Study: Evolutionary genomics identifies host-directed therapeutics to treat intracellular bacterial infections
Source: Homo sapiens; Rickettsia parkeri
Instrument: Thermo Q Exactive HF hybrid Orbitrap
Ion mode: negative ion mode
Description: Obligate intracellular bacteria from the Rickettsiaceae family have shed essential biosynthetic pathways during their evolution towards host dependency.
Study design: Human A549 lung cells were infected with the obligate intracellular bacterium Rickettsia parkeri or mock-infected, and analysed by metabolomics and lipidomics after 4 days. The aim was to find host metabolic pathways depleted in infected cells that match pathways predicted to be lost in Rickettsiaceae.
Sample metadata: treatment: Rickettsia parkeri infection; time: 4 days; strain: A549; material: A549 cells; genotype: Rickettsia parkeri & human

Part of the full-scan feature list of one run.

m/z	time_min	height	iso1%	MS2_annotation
134.8653	1.04	6.5e6	-
68.0142	1.04	2.7e6	-
93.0094	1.04	2.6e6	-
131.0364	1.04	2.0e6	-
95.0252	1.04	1.5e6	-
102.9488	1.04	1.3e6	-
112.9856	1.04	1.0e7	-
123.9020	1.04	2.1e6	-
125.8998	1.04	1.5e6	-
168.9893	1.05	5.8e6	-
212.9792	1.05	4.4e6	-
135.9710	1.05	1.9e6	-
138.0196	1.06	1.8e7	6
231.9317	1.06	6.4e6	-
293.1793	1.06	5.1e6	16	C14H29O4S-
183.0047	1.07	4.3e6	8	2,4-Dinitrophenol, C6H4N2O5 [M-H]-
257.8193	1.07	1.6e6	-
197.8080	1.07	6.0e6	-
195.8110	1.07	5.1e6	-
149.0768	1.07	3.1e6	9
199.8050	1.07	2.7e6	-
255.8223	1.07	1.6e6	-
309.1742	1.08	6.7e6	15
265.1480	1.09	3.4e7	13	C12H26O4S [M-H]-
165.9790	1.09	8.1e6	7	C7H5NS2 [M-H]-
218.8172	1.09	2.7e6	-
220.8142	1.09	2.6e6	-
91.0037	1.09	1.0e7	-
264.8299	1.09	5.6e6	-
178.8804	1.09	4.4e6	2
121.0294	1.09	4.4e6	8
241.8236	1.09	4.3e6	-
183.8483	1.09	2.9e6	-
206.8546	1.09	2.9e6	-
243.8204	1.09	2.8e6	-
266.8265	1.09	2.3e6	-
185.8453	1.09	1.9e6	-
84.9907	1.09	1.8e6	-
229.8608	1.09	1.7e6	-
89.0245	1.09	1.3e6	-
199.8812	1.09	1.2e6	-
465.3046	1.11	1.7e7	30
293.1760	1.11	4.4e6	18	C14H29O4S-
150.0018	1.11	4.3e6	6
115.9207	1.11	1.4e6	-
162.9824	1.11	4.3e6	-
118.9925	1.11	2.3e6	-
339.2654	1.14	6.1e6	20	C19H35N2O3-
353.2005	1.14	2.6e6	18
197.8080	1.14	8.1e6	-
195.8110	1.14	6.6e6	-
199.8050	1.14	3.8e6	2
297.2436	1.14	3.6e6	18	C18H33O3-
299.2592	1.14	1.9e6	18	C18H35O3-
112.9856	1.15	5.3e6	-
271.2280	1.16	1.8e7	18	C16H31O3-
351.2179	1.16	1.3e6	24
221.0819	1.17	1.3e6	12
397.2267	1.18	1.9e6	18	C18H37O7S-
257.8193	1.20	2.2e6	-
255.8223	1.21	2.1e6	-
239.1290	1.22	3.4e6	13	C13H19O4-
252.0735	1.23	9.3e6	9	C9H18NO3S2-
162.8391	1.23	4.0e6	2
173.1183	1.23	1.6e6	10	C9H17O3-
89.0245	1.23	1.5e6	-
160.8421	1.25	4.5e6	-
162.8391	1.25	4.2e6	2
243.1602	1.25	1.2e6	14
339.2000	1.25	1.1e7	20
171.0662	1.26	2.3e6	7
145.0869	1.26	1.2e6	-
325.1843	1.27	2.5e7	19	C18H29O3S-
144.9917	1.27	2.1e6	-
316.7390	1.27	1.8e6	-
287.7466	1.27	1.6e6	-
89.0244	1.27	1.5e6	-
289.7437	1.27	1.4e6	-
126.9049	1.28	2.4e7	-
252.7777	1.28	2.1e6	-
227.0925	1.28	1.3e6	12	C11H15O5-
254.7747	1.28	1.3e6	-
311.1687	1.29	3.3e7	18	C17H27O3S-
213.9638	1.29	1.8e7	6	C7H4NO3S2-
91.0037	1.29	1.1e7	-
68.9956	1.29	2.8e6	-
299.9190	1.31	2.2e6	11
289.1843	1.31	1.3e6	-
273.8272	1.31	1.2e6	-
112.9855	1.32	1.3e9	2
226.9784	1.32	8.6e7	4	C4HF6O4-
248.9604	1.32	3.0e7	4	C4F6NaO4-
394.8905	1.32	1.9e7	8
242.1762	1.32	4.4e6	12	C13H24NO3-
530.8655	1.32	2.3e6	-
316.8743	1.32	2.1e6	-
384.9354	1.32	1.5e6	-
351.8433	1.32	1.5e6	-
309.9011	1.32	1.4e6	-
215.1287	1.32	1.3e6	-
